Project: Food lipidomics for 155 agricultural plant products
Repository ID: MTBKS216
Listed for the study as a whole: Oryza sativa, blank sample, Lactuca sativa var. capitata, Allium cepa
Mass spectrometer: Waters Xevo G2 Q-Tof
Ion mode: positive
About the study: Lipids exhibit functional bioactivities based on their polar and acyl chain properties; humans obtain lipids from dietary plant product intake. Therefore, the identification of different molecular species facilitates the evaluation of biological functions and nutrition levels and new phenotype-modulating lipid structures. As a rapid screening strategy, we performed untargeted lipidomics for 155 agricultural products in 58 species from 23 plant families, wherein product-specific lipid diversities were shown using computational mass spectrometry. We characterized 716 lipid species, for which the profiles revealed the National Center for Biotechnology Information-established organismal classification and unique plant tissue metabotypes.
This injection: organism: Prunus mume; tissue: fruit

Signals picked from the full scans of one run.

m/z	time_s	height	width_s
1481.0338	236	8.3e2	16
184.0728	239	1.4e3	10
1534.0984	241	1.2e3	11
603.5254	241	7.4e2	6
840.6116	241	6.9e2	18
841.6256	243	5.1e2	12
431.3713	245	7.6e2	12
1506.0458	245	3.6e2	20
425.7964	247	1.3e3	19
574.4998	247	6.9e2	16
826.5973	247	5.1e2	26
118.0846	247	4.4e2	16
595.4616	247	3.3e2	13
313.2731	249	8.3e2	8
1233.7119	251	1.1e3	20
754.5484	251	1.0e3	14
1473.0385	251	8.8e2	16
733.5680	251	6.7e2	14
713.4969	251	6.6e2	18
1387.9793	253	7.8e2	8
599.4962	253	6.9e2	22
1431.0242	253	5.9e2	20
199.1708	253	4.5e2	12
1452.9960	253	4.1e2	23
147.9377	255	6.6e2	18
739.4934	255	4.5e2	10
1429.0442	257	7.5e2	14
391.2784	259	1.2e3	14
672.4728	259	1.0e3	16
1235.7270	259	9.9e2	18
713.4691	259	7.1e2	18
392.2913	259	7.0e2	15
1249.7325	259	6.8e2	14
1425.8032	259	4.4e2	16
1501.1017	261	9.8e2	12
551.4234	261	9.1e2	14
764.5086	261	6.9e2	12
1425.7660	261	5.9e2	14
573.4933	263	1.2e3	14
601.5113	263	8.8e2	15
